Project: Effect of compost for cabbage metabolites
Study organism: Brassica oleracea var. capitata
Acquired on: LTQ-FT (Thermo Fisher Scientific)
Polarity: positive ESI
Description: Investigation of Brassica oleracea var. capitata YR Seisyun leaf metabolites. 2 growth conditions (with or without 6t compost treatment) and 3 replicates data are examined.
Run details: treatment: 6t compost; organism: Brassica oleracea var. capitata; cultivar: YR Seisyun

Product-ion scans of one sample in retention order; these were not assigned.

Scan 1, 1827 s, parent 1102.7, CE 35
339.2 (41), 372.3 (39), 391.2 (40), 485.3 (224), 486.3 (154), 487.3 (36), 504.1 (53), 607.3 (97), 608.4 (43), 632.3 (34), 647.3 (321), 648.3 (135), 665.2 (999), 666.4 (346), 891.5 (49), 892.4 (130), 893.4 (30), 970.5 (38), 971.4 (43), 989.6 (39), 1043.5 (152), 1044.5 (100), 1083.6 (201), 1084.6 (224)

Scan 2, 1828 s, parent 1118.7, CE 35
597.1 (999), 722.6 (939)

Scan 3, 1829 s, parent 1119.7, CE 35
485.5 (756), 665.3 (267), 682.4 (177), 777.4 (266), 810.6 (999), 910.9 (898), 999.2 (453), 1017.0 (166), 1037.3 (520), 1073.7 (353), 1083.5 (501), 1092.1 (847)

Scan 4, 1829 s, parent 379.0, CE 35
310.0 (380), 311.1 (999)

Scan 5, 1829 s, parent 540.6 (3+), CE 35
178.2 (66), 206.0 (94), 263.5 (127), 265.5 (73), 433.8 (216), 440.3 (254), 441.2 (61), 468.7 (182), 478.4 (38), 494.2 (94), 496.5 (134), 497.8 (407), 509.2 (38), 512.1 (240), 522.3 (274), 523.5 (121), 564.4 (201), 736.3 (999), 841.9 (52)

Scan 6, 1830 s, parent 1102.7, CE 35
339.2 (87), 372.2 (41), 485.3 (262), 486.3 (258), 487.3 (88), 504.4 (89), 536.4 (42), 598.2 (39), 599.3 (39), 607.2 (84), 608.4 (71), 647.3 (371), 648.4 (201), 665.2 (999), 666.4 (717), 745.3 (40), 746.3 (51), 891.3 (93), 892.4 (108), 893.3 (68), 971.4 (76), 988.3 (39), 989.6 (77), 1043.4 (101), 1044.4 (225), 1074.5 (40), 1083.8 (224), 1084.6 (424)

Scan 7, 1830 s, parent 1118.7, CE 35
614.0 (696), 681.2 (244), 928.2 (999), 986.1 (191), 1060.4 (260)

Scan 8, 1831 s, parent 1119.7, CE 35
571.1 (174), 829.3 (350), 866.4 (232), 1008.7 (163), 1026.5 (191), 1059.3 (494), 1062.2 (166), 1068.4 (546), 1092.0 (251), 1101.6 (999)

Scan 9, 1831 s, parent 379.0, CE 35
310.0 (337), 311.0 (999)

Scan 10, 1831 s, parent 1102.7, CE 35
339.2 (67), 372.2 (39), 391.2 (48), 485.2 (200), 486.2 (147), 504.1 (40), 514.4 (42), 607.3 (91), 632.3 (37), 647.2 (292), 648.4 (134), 665.2 (999), 666.4 (442), 745.4 (49), 834.5 (40), 891.3 (47), 892.3 (85), 970.5 (30), 971.4 (60), 988.4 (30), 1043.5 (116), 1044.5 (89), 1083.6 (145), 1084.6 (245)

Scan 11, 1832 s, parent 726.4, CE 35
224.4 (205), 307.2 (141), 332.9 (100), 358.4 (575), 362.3 (119), 372.5 (261), 432.3 (161), 488.0 (210), 511.4 (161), 579.4 (118), 586.8 (106), 595.3 (111), 596.5 (130), 597.2 (294), 609.1 (776), 613.3 (999), 614.0 (304), 618.9 (234), 626.7 (270), 627.6 (811), 628.7 (388), 629.6 (161), 639.5 (144), 652.7 (443), 685.5 (308), 707.5 (302), 708.2 (383), 715.0 (210)

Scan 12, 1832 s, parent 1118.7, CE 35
668.5 (336), 746.5 (999), 791.6 (153), 1075.8 (267)

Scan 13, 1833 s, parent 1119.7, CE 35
846.7 (438), 873.8 (757), 887.3 (181), 910.5 (999), 965.3 (925), 1061.8 (225), 1083.4 (131), 1091.7 (131), 1101.2 (229)

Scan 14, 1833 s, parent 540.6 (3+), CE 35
210.3 (138), 285.2 (179), 288.3 (155), 310.0 (177), 311.3 (90), 360.2 (228), 367.2 (268), 377.1 (98), 377.7 (556), 403.7 (157), 408.2 (206), 409.5 (935), 441.2 (374), 444.1 (169), 447.4 (196), 449.5 (404), 454.0 (228), 472.2 (325), 491.4 (180), 499.2 (543), 504.0 (137), 522.2 (999), 523.5 (881), 528.7 (756), 736.2 (128), 872.6 (404)

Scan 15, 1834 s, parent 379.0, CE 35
310.0 (343), 311.0 (999)

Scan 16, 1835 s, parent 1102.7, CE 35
339.2 (61), 485.4 (221), 486.3 (146), 504.2 (52), 607.2 (103), 608.5 (37), 632.3 (33), 637.4 (37), 647.3 (277), 648.3 (128), 665.2 (999), 666.3 (358), 745.4 (46), 834.4 (40), 891.5 (68), 892.4 (94), 893.4 (39), 971.4 (51), 988.6 (34), 1043.4 (146), 1044.3 (85), 1083.7 (221), 1084.6 (215)

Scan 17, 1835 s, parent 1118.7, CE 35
409.3 (115), 532.4 (340), 578.7 (216), 637.5 (301), 649.1 (301), 777.9 (284), 793.6 (732), 858.1 (442), 869.0 (128), 956.9 (999), 1080.0 (235), 1100.6 (532)

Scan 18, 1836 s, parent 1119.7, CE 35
559.3 (118), 575.2 (343), 668.3 (95), 795.4 (225), 811.0 (999), 837.3 (433), 877.6 (886), 990.5 (588), 1020.6 (244), 1055.2 (316), 1073.5 (606)

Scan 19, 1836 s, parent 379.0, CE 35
310.1 (415), 311.0 (999)

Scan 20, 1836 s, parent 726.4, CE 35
269.0 (144), 285.2 (237), 334.2 (222), 349.4 (195), 366.4 (131), 402.0 (208), 445.3 (370), 469.0 (131), 505.7 (187), 516.5 (151), 577.5 (137), 596.4 (109), 597.3 (185), 599.5 (236), 608.1 (412), 609.2 (774), 613.6 (999), 614.7 (230), 618.5 (328), 625.3 (149), 627.1 (142), 627.9 (244), 636.2 (137), 651.4 (154), 661.8 (522), 694.8 (221), 707.2 (810), 708.2 (229)

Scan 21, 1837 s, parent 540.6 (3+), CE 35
183.3 (70), 213.3 (255), 240.0 (150), 257.3 (280), 266.9 (326), 317.0 (99), 326.9 (563), 355.4 (213), 356.2 (119), 360.1 (124), 378.1 (55), 408.0 (179), 409.5 (124), 435.4 (99), 440.3 (317), 443.7 (390), 460.1 (390), 471.9 (122), 495.5 (177), 499.3 (354), 510.3 (296), 513.3 (235), 522.1 (999)

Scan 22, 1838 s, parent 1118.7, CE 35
515.0 (358), 840.5 (342), 941.1 (999), 955.0 (911), 1098.6 (195), 1100.7 (472)

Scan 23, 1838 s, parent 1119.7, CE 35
635.1 (357), 761.9 (579), 810.8 (757), 823.0 (104), 854.3 (417), 936.6 (465), 1041.3 (145), 1091.7 (241), 1101.3 (999)

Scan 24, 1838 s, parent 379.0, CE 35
310.0 (295), 311.0 (999)

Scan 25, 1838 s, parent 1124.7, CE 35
994.6 (70), 995.6 (84), 1038.6 (45), 1065.7 (999), 1066.7 (960), 1095.6 (38), 1096.7 (36), 1105.6 (233), 1106.6 (243)

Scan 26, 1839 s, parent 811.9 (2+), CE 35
666.2 (84), 667.0 (63), 680.4 (422), 681.5 (52), 722.8 (71), 723.5 (47), 728.2 (36), 737.0 (999), 738.0 (73), 788.4 (85), 789.1 (100), 794.1 (84), 802.2 (60), 1066.5 (59), 1164.6 (58), 1165.6 (122), 1166.6 (65), 1222.6 (63), 1223.7 (33)

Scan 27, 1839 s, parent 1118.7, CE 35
605.4 (929), 622.5 (676), 648.6 (374), 794.4 (471), 795.7 (339), 825.3 (471), 948.0 (999), 956.3 (983), 987.3 (477), 1031.1 (609)

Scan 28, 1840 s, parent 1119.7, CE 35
518.7 (367), 637.2 (580), 647.5 (537), 683.1 (999), 792.3 (719), 851.6 (360), 878.8 (413), 896.6 (356), 936.9 (273), 977.3 (133), 1005.6 (747), 1008.3 (251), 1017.0 (576), 1073.6 (245), 1091.2 (193)

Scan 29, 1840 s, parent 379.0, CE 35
310.1 (418), 311.0 (999)

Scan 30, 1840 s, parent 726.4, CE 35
219.9 (147), 269.1 (152), 333.3 (362), 377.2 (152), 433.2 (146), 456.0 (389), 513.4 (157), 553.7 (146), 564.3 (141), 572.4 (225), 596.3 (999), 608.7 (679), 609.5 (523), 613.5 (873), 614.3 (466), 618.9 (286), 627.5 (842), 628.6 (333), 629.7 (540), 635.2 (216), 651.4 (203), 668.2 (370), 672.6 (344), 674.3 (619), 686.7 (178), 690.5 (192), 707.2 (710), 708.4 (977)
